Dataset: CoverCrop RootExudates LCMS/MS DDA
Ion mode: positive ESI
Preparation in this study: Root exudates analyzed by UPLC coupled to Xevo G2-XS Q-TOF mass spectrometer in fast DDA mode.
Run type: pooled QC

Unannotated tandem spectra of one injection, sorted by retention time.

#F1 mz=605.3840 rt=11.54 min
111.040, 45 / 305.229, 46 / 426.692, 68 / 437.206, 43 / 475.287, 65 / 483.373, 90 / 490.969, 51 / 556.844, 43 / 582.906, 48 / 605.381, 1000

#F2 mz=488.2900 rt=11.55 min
107.967, 780 / 135.083, 660 / 164.079, 960 / 231.146, 580 / 376.102, 520 / 400.270, 780 / 447.327, 520 / 461.243, 1000 / 471.398, 560 / 486.588, 580

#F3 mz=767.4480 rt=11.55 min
157.091, 28 / 252.203, 32 / 355.221, 61 / 416.985, 28 / 420.075, 29 / 455.343, 27 / 464.528, 28 / 611.493, 43 / 711.520, 42 / 767.442, 1000

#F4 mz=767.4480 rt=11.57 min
314.268, 350 / 338.119, 399 / 400.321, 285 / 421.218, 211 / 536.981, 301 / 541.286, 1000 / 577.320, 333 / 617.871, 545 / 683.144, 277 / 712.214, 285

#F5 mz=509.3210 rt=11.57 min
197.071, 164 / 197.082, 1000 / 198.089, 345 / 253.105, 301 / 253.122, 290 / 290.155, 208 / 314.279, 221 / 355.299, 376 / 440.211, 118 / 466.333, 115

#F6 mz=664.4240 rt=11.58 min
125.092, 569 / 129.109, 887 / 142.838, 1000 / 408.218, 819 / 474.959, 569 / 485.557, 637 / 493.324, 773 / 508.253, 637 / 581.370, 773 / 623.305, 659

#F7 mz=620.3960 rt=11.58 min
89.062, 705 / 214.152, 818 / 252.160, 1000 / 266.174, 659 / 267.148, 682 / 321.130, 659 / 426.754, 659 / 464.228, 955 / 529.345, 977 / 603.421, 818

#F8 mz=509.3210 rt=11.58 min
144.079, 49 / 197.077, 1000 / 197.087, 206 / 239.228, 49 / 253.112, 173 / 313.273, 289 / 375.216, 62 / 418.268, 67 / 463.288, 78 / 469.295, 69

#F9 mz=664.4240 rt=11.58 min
137.113, 379 / 174.065, 394 / 250.181, 470 / 265.064, 439 / 276.107, 1000 / 387.180, 439 / 397.276, 530 / 481.270, 485 / 511.416, 742 / 551.341, 1000

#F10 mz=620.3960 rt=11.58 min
150.096, 1000 / 171.068, 883 / 233.190, 733 / 343.211, 550 / 394.239, 583 / 486.267, 800 / 517.378, 916 / 541.014, 550 / 604.419, 717 / 611.891, 633

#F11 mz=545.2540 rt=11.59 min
301.236, 494 / 425.327, 1000 / 462.162, 624 / 504.303, 568 / 504.319, 690

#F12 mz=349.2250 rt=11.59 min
95.089, 754 / 123.115, 1000 / 149.137, 682 / 159.096, 769 / 163.058, 554 / 165.055, 569 / 249.113, 815 / 286.178, 538 / 299.277, 708 / 309.295, 538

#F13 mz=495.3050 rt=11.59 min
81.073, 684 / 90.070, 507 / 133.093, 596 / 169.050, 1000 / 225.016, 662 / 239.158, 450 / 316.281, 684 / 413.211, 441 / 455.241, 450 / 455.302, 640

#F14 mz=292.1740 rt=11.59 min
91.062, 305 / 182.093, 253 / 208.108, 425 / 208.119, 451 / 222.122, 390 / 236.141, 630 / 263.173, 279 / 277.095, 296 / 277.185, 279 / 292.174, 1000

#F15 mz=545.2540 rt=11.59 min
425.322, 1000 / 504.333, 918 / 505.331, 615

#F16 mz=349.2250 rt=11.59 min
100.048, 1000 / 121.098, 556 / 217.076, 635 / 221.219, 556 / 238.131, 794 / 267.060, 937 / 277.153, 444 / 280.235, 556 / 309.204, 476 / 321.220, 715

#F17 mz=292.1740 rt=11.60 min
193.078, 361 / 208.118, 445 / 221.123, 513 / 222.128, 532 / 236.148, 805 / 248.143, 463 / 249.151, 653 / 250.171, 1000 / 263.169, 608 / 292.177, 551

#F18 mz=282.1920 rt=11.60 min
106.065, 31 / 134.097, 1000 / 135.101, 55 / 210.130, 83 / 211.138, 184

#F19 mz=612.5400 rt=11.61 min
255.232, 1000 / 255.243, 256 / 256.233, 102 / 256.248, 46 / 283.264, 889 / 284.263, 106 / 311.299, 39 / 360.235, 39 / 545.258, 41 / 545.283, 82

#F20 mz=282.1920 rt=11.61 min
134.097, 1000 / 135.102, 79 / 211.137, 148

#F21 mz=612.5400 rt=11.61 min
109.107, 63 / 227.197, 63 / 227.205, 55 / 255.234, 1000 / 256.241, 153 / 283.265, 979 / 284.266, 159 / 503.317, 140 / 545.264, 57 / 545.278, 126

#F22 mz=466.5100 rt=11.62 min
164.148, 56 / 214.257, 60 / 385.181, 188 / 385.198, 51 / 427.214, 1000

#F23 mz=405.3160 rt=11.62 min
103.019, 359 / 151.098, 1000 / 265.140, 274 / 268.103, 255 / 279.138, 245 / 323.252, 406 / 347.177, 368 / 364.205, 547 / 365.233, 387 / 365.261, 632

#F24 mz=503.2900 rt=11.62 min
107.971, 662 / 131.096, 588 / 149.137, 1000 / 282.319, 530 / 337.111, 618 / 386.284, 662 / 421.207, 588 / 457.345, 603 / 485.371, 632 / 503.286, 828

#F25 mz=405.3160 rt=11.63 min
79.056, 316 / 83.084, 235 / 171.063, 287 / 265.160, 1000 / 291.134, 389 / 292.231, 257 / 364.255, 338 / 364.275, 251 / 364.289, 433 / 365.186, 456

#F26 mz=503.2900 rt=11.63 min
69.070, 528 / 133.083, 750 / 329.159, 1000 / 338.259, 681 / 355.291, 486 / 369.121, 472 / 369.763, 486 / 421.196, 709 / 421.734, 528 / 463.296, 847

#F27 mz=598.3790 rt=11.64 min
107.088, 692 / 133.081, 981 / 134.092, 596 / 255.086, 865 / 277.179, 654 / 287.254, 1000 / 332.360, 731 / 400.044, 769 / 487.299, 596 / 552.362, 712

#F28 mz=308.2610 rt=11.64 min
72.044, 1000 / 95.085, 486 / 111.977, 574 / 128.133, 441 / 197.130, 471 / 223.137, 544 / 240.140, 500 / 263.168, 471 / 264.193, 427 / 290.185, 691

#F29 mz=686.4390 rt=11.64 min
175.145, 115 / 193.127, 71 / 270.122, 73 / 296.013, 85 / 351.163, 71 / 415.161, 71 / 456.251, 66 / 548.757, 154 / 605.054, 76 / 686.429, 1000

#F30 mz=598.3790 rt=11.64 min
150.102, 536 / 264.269, 500 / 452.957, 518 / 468.007, 1000 / 470.221, 803 / 499.233, 536 / 548.734, 553 / 553.333, 500 / 570.345, 750 / 571.365, 919

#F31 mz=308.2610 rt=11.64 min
72.050, 679 / 82.946, 518 / 100.080, 1000 / 105.073, 589 / 108.022, 732 / 156.090, 518 / 161.071, 715 / 196.057, 804 / 212.206, 589 / 264.185, 821

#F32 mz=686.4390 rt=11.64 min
133.090, 868 / 165.924, 448 / 272.281, 507 / 321.233, 492 / 347.183, 746 / 439.211, 1000 / 532.352, 492 / 544.740, 478 / 552.724, 582 / 657.399, 403

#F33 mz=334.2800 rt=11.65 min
81.068, 1000 / 81.076, 974 / 95.085, 931 / 95.091, 792 / 107.082, 449 / 109.101, 858 / 119.087, 374 / 121.102, 358 / 135.122, 589 / 317.289, 690

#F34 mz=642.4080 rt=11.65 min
87.048, 612 / 313.208, 735 / 351.235, 612 / 418.235, 694 / 443.904, 673 / 467.109, 877 / 553.389, 857 / 559.116, 755 / 581.211, 673 / 635.892, 1000

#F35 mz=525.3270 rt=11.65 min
133.086, 774 / 133.093, 433 / 327.219, 1000 / 343.234, 439 / 427.236, 792 / 452.156, 768 / 478.418, 366 / 484.316, 963 / 484.358, 366 / 485.372, 475

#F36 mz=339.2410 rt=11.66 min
69.068, 1000 / 109.101, 576 / 123.126, 939 / 135.089, 652 / 137.131, 652 / 191.183, 576 / 213.139, 591 / 258.101, 712 / 258.195, 587 / 322.243, 711

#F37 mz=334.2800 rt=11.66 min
81.070, 1000 / 95.082, 396 / 95.090, 865 / 105.078, 465 / 109.098, 444 / 109.107, 397 / 121.102, 513 / 123.117, 376 / 135.118, 667 / 317.282, 612

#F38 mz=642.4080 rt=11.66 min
177.107, 374 / 200.135, 374 / 200.146, 1000 / 212.241, 374 / 255.080, 402 / 538.367, 846 / 543.821, 457 / 562.258, 513 / 583.365, 388 / 601.261, 402

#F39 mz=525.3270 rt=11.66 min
89.059, 578 / 133.090, 984 / 160.052, 594 / 161.118, 578 / 407.167, 609 / 427.205, 1000 / 482.197, 625 / 483.402, 578 / 491.321, 765 / 507.295, 906

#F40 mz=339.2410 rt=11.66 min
83.087, 605 / 95.087, 794 / 105.069, 1000 / 109.103, 533 / 133.066, 557 / 149.137, 662 / 160.087, 628 / 205.196, 676 / 230.160, 593 / 263.185, 439

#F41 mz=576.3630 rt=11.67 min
65.977, 410 / 117.095, 449 / 122.107, 346 / 157.072, 795 / 189.170, 539 / 191.147, 372 / 245.026, 359 / 357.053, 423 / 466.169, 1000 / 535.326, 385

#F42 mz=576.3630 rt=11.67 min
135.084, 683 / 141.102, 1000 / 215.084, 517 / 349.070, 767 / 387.200, 550 / 449.325, 400 / 492.900, 416 / 520.282, 400 / 533.226, 450 / 559.323, 416

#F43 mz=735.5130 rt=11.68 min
244.067, 789 / 439.208, 1000 / 454.767, 684 / 515.240, 763 / 577.859, 868 / 654.166, 895 / 662.896, 737 / 686.814, 816 / 688.521, 763 / 691.389, 737

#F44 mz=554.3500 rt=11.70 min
89.056, 666 / 116.090, 953 / 249.161, 540 / 255.241, 666 / 270.299, 1000 / 326.315, 540 / 359.204, 666 / 428.224, 730 / 442.091, 699 / 525.351, 920

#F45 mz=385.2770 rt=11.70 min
81.069, 144 / 105.074, 149 / 109.102, 253 / 135.116, 1000 / 149.134, 183 / 163.150, 626 / 177.159, 183 / 247.243, 881 / 248.254, 186 / 331.175, 172

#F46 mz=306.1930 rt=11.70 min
107.090, 507 / 222.112, 522 / 223.095, 1000 / 236.162, 701 / 248.140, 552 / 264.087, 731 / 288.200, 522 / 290.105, 850 / 291.104, 612 / 306.196, 786

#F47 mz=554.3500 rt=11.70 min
89.066, 820 / 130.043, 666 / 177.123, 763 / 291.184, 611 / 411.254, 916 / 411.966, 583 / 470.230, 1000 / 508.353, 514 / 513.329, 541 / 514.319, 500

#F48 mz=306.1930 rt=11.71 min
95.088, 475 / 194.104, 488 / 208.108, 550 / 208.121, 738 / 234.137, 550 / 235.142, 1000 / 249.150, 600 / 250.167, 688 / 263.179, 581 / 306.191, 966

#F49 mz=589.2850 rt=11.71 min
222.096, 246 / 263.235, 246 / 282.293, 404 / 283.294, 351 / 302.212, 289 / 477.774, 281 / 483.909, 789 / 531.333, 1000 / 554.357, 351 / 587.200, 351

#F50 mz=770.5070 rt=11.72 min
388.254, 26 / 507.313, 32 / 559.317, 23 / 561.377, 24 / 562.665, 30 / 617.548, 24 / 631.413, 37 / 676.934, 28 / 685.441, 25 / 770.514, 1000

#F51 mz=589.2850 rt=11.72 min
218.199, 975 / 239.955, 800 / 364.218, 975 / 378.959, 725 / 408.258, 800 / 418.288, 625 / 437.294, 950 / 447.296, 625 / 531.334, 1000 / 549.347, 625

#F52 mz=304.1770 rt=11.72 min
81.072, 553 / 105.070, 948 / 136.051, 434 / 139.089, 408 / 179.090, 500 / 192.096, 1000 / 199.080, 566 / 218.103, 460 / 220.119, 606 / 260.147, 540

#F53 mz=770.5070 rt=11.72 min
128.082, 33 / 220.919, 27 / 289.149, 81 / 343.321, 31 / 530.443, 28 / 606.721, 35 / 702.987, 42 / 730.982, 32 / 734.564, 25 / 770.513, 1000

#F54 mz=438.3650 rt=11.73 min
109.103, 114 / 123.113, 146 / 138.139, 119 / 180.173, 121 / 208.207, 137 / 222.225, 190 / 292.292, 163 / 320.296, 1000 / 321.310, 116 / 393.396, 119

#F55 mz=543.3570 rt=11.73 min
117.091, 1000 / 233.172, 371 / 250.122, 470 / 301.082, 396 / 311.122, 656 / 398.372, 742 / 455.410, 470 / 474.704, 556 / 502.238, 766 / 503.267, 470

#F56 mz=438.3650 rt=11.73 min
81.070, 113 / 100.112, 166 / 109.104, 284 / 152.145, 149 / 194.201, 202 / 236.240, 121 / 292.302, 231 / 320.297, 1000 / 321.296, 161 / 357.154, 132

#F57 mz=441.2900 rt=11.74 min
82.947, 430 / 116.059, 468 / 315.160, 1000 / 400.269, 342 / 401.220, 456 / 401.269, 329 / 401.304, 633 / 402.306, 367 / 424.264, 696 / 424.333, 481

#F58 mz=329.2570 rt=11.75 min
69.071, 295 / 97.101, 305 / 103.987, 621 / 114.005, 316 / 149.127, 305 / 230.199, 347 / 270.145, 1000 / 273.163, 484 / 281.224, 347 / 288.031, 600

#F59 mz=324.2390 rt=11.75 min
102.090, 39 / 284.297, 1000 / 306.227, 44

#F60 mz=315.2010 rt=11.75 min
107.091, 254 / 111.126, 533 / 131.085, 273 / 133.099, 1000 / 159.123, 358 / 173.130, 729 / 173.139, 590 / 199.142, 260 / 273.152, 312 / 315.197, 408

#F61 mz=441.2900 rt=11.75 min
98.096, 493 / 129.055, 493 / 236.097, 358 / 313.273, 433 / 329.180, 582 / 344.347, 388 / 395.343, 403 / 401.199, 1000 / 401.298, 701 / 401.318, 657

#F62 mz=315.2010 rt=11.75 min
91.052, 447 / 109.104, 1000 / 133.096, 679 / 149.099, 768 / 160.120, 661 / 171.113, 482 / 173.142, 447 / 193.126, 447 / 244.125, 458 / 287.181, 500

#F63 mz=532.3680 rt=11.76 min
59.054, 104 / 60.060, 149 / 117.092, 122 / 117.099, 105 / 187.075, 104 / 250.179, 1000 / 251.178, 468 / 251.190, 475 / 342.019, 114 / 404.124, 128

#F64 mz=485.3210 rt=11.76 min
157.106, 478 / 161.132, 435 / 166.087, 681 / 242.901, 638 / 276.141, 420 / 343.086, 493 / 386.187, 1000 / 427.209, 870 / 445.332, 768 / 472.295, 435

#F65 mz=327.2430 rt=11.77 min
67.054, 344 / 77.045, 100 / 81.074, 81 / 95.092, 81 / 107.082, 113 / 109.100, 64 / 109.107, 138 / 203.112, 77 / 286.303, 1000 / 309.244, 74

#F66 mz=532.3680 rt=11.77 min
117.092, 191 / 175.136, 100 / 250.075, 54 / 250.175, 460 / 250.187, 452 / 251.185, 1000 / 252.185, 118 / 354.985, 78 / 396.902, 84 / 461.369, 60

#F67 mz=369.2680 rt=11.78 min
95.083, 613 / 112.994, 441 / 138.059, 366 / 189.162, 398 / 222.138, 549 / 272.163, 452 / 309.184, 1000 / 329.342, 516 / 330.245, 419 / 369.270, 549

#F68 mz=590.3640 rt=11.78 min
234.140, 414 / 352.019, 284 / 357.183, 336 / 419.509, 345 / 426.339, 284 / 484.320, 336 / 531.382, 405 / 554.366, 1000 / 554.387, 371 / 555.382, 905

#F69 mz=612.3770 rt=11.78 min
89.067, 540 / 133.085, 471 / 233.048, 1000 / 235.117, 425 / 307.156, 460 / 371.256, 483 / 387.247, 816 / 458.233, 644 / 529.758, 448 / 576.404, 873

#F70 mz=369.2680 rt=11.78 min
57.074, 605 / 136.049, 645 / 193.126, 434 / 221.080, 395 / 221.110, 474 / 235.133, 487 / 253.104, 513 / 281.144, 408 / 282.183, 1000 / 329.288, 803

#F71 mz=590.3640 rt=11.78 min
127.111, 86 / 460.257, 119 / 505.422, 62 / 530.292, 64 / 532.354, 130 / 551.376, 110 / 554.313, 84 / 554.371, 268 / 554.876, 185 / 590.365, 1000

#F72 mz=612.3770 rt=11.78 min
103.035, 608 / 103.044, 500 / 327.260, 500 / 339.156, 1000 / 388.246, 625 / 460.921, 661 / 554.881, 536 / 577.485, 518 / 583.896, 500 / 604.836, 715

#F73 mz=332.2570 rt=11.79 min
117.066, 500 / 131.098, 519 / 147.033, 692 / 155.016, 577 / 175.063, 1000 / 212.154, 634 / 245.232, 500 / 273.255, 519 / 277.104, 577 / 315.210, 577

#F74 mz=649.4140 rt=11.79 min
107.090, 760 / 283.245, 1000 / 329.085, 520 / 368.204, 420 / 389.257, 640 / 451.278, 800 / 510.193, 420 / 568.983, 740 / 632.499, 480 / 633.112, 440

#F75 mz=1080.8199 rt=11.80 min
97.070, 530 / 117.093, 328 / 175.131, 1000 / 327.234, 216 / 405.289, 203 / 407.298, 242 / 465.343, 333 / 546.395, 320 / 787.086, 176 / 1077.060, 235

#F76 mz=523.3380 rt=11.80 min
113.118, 53 / 211.093, 1000 / 239.182, 53 / 267.113, 101 / 267.127, 63 / 268.319, 61 / 313.278, 195 / 314.283, 104 / 378.387, 66 / 483.343, 71

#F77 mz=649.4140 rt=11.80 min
216.124, 423 / 277.143, 542 / 326.278, 457 / 358.759, 559 / 431.044, 475 / 478.378, 559 / 547.677, 745 / 548.928, 559 / 604.255, 932 / 629.735, 1000

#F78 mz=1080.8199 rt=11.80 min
175.132, 127 / 175.146, 48 / 291.227, 47 / 349.259, 47 / 349.283, 61 / 620.520, 38 / 698.539, 42 / 1063.756, 40 / 1063.798, 68 / 1080.809, 1000

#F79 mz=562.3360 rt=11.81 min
71.089, 462 / 140.072, 808 / 178.126, 712 / 209.973, 692 / 231.113, 558 / 323.236, 500 / 334.191, 538 / 390.184, 481 / 465.210, 789 / 484.322, 1000

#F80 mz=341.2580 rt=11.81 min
93.068, 189 / 95.088, 364 / 109.099, 200 / 109.107, 434 / 137.135, 236 / 145.085, 330 / 165.178, 533 / 189.128, 243 / 222.897, 209 / 301.079, 1000

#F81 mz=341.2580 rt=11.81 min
81.076, 200 / 83.088, 195 / 111.122, 224 / 114.089, 242 / 151.148, 218 / 178.105, 358 / 179.186, 242 / 208.074, 206 / 301.080, 1000 / 323.243, 392

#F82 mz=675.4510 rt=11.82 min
67.998, 728 / 144.074, 757 / 150.069, 940 / 176.024, 818 / 232.128, 970 / 560.807, 818 / 581.820, 879 / 585.330, 1000 / 634.534, 909 / 657.444, 1000

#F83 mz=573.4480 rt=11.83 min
103.047, 580 / 103.078, 478 / 166.093, 522 / 236.126, 694 / 236.134, 788 / 286.225, 609 / 345.171, 1000 / 406.779, 666 / 439.229, 638 / 465.460, 956

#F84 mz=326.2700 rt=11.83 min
67.056, 151 / 88.074, 580 / 88.079, 1000 / 109.105, 127 / 140.991, 134 / 185.129, 227 / 239.130, 130 / 242.194, 191 / 285.106, 163 / 285.297, 177

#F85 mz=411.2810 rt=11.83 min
97.035, 862 / 99.049, 287 / 133.103, 299 / 149.043, 368 / 155.090, 356 / 185.050, 402 / 263.168, 379 / 299.273, 287 / 371.243, 1000 / 395.381, 379

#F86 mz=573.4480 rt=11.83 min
133.085, 401 / 175.134, 494 / 236.137, 1000 / 236.148, 323 / 322.984, 354 / 385.356, 363 / 492.200, 391 / 515.108, 503 / 533.344, 345 / 573.444, 688

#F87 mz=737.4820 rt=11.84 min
335.258, 12 / 502.259, 17 / 527.183, 17 / 612.531, 12 / 662.382, 12 / 676.590, 16 / 680.108, 18 / 714.969, 28 / 715.347, 12 / 737.491, 1000

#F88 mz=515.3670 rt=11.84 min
146.072, 857 / 292.309, 694 / 295.185, 1000 / 320.244, 551 / 333.266, 571 / 435.346, 531 / 457.351, 592 / 458.368, 673 / 473.303, 551 / 485.245, 734

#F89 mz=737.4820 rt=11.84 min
118.102, 22 / 204.191, 19 / 263.094, 24 / 395.240, 26 / 437.162, 15 / 448.324, 23 / 511.410, 17 / 532.782, 15 / 542.447, 18 / 737.488, 1000

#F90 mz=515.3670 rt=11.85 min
101.059, 1000 / 166.129, 177 / 187.148, 177 / 233.070, 163 / 303.212, 231 / 314.221, 279 / 330.256, 204 / 416.036, 252 / 457.298, 170 / 474.322, 231

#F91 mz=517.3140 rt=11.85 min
97.102, 263 / 147.065, 321 / 171.101, 285 / 171.109, 241 / 221.083, 234 / 227.131, 356 / 245.140, 869 / 281.056, 1000 / 477.294, 343 / 483.369, 416

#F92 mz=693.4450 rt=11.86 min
59.051, 16 / 384.956, 13 / 425.331, 16 / 525.251, 12 / 531.004, 15 / 552.511, 24 / 603.144, 17 / 619.435, 24 / 630.343, 13 / 693.452, 1000

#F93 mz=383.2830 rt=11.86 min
198.221, 569 / 221.117, 1000 / 255.866, 500 / 263.155, 517 / 267.125, 621 / 300.161, 517 / 301.100, 707 / 327.260, 586 / 333.258, 724 / 357.275, 603

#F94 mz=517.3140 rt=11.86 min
147.068, 924 / 236.111, 838 / 245.104, 448 / 245.143, 752 / 274.174, 476 / 281.057, 880 / 313.279, 598 / 326.968, 448 / 425.503, 581 / 483.377, 1000

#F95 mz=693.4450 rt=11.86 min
101.075, 569 / 175.140, 400 / 245.235, 415 / 254.023, 400 / 361.272, 523 / 408.723, 646 / 409.284, 1000 / 552.505, 799 / 601.836, 538 / 648.448, 523

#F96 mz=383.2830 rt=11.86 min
128.035, 660 / 151.058, 553 / 188.068, 724 / 188.111, 553 / 202.019, 894 / 237.121, 1000 / 249.145, 617 / 249.927, 937 / 319.149, 745 / 365.135, 702

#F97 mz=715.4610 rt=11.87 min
109.078, 19 / 145.131, 29 / 186.084, 14 / 238.150, 25 / 383.249, 18 / 475.773, 16 / 575.505, 29 / 575.527, 46 / 699.353, 27 / 715.471, 1000

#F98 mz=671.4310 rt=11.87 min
149.061, 22 / 155.183, 17 / 239.192, 22 / 294.252, 18 / 437.290, 37 / 511.340, 18 / 532.384, 21 / 565.161, 21 / 587.192, 26 / 671.440, 1000

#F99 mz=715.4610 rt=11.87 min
117.096, 24 / 226.135, 39 / 328.199, 31 / 439.286, 27 / 521.331, 40 / 552.526, 26 / 629.907, 24 / 659.398, 31 / 671.245, 36 / 715.471, 1000

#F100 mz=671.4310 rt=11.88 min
173.133, 583 / 213.012, 562 / 221.159, 604 / 226.989, 542 / 233.171, 1000 / 268.175, 542 / 569.303, 750 / 573.419, 687 / 586.408, 625 / 626.362, 604
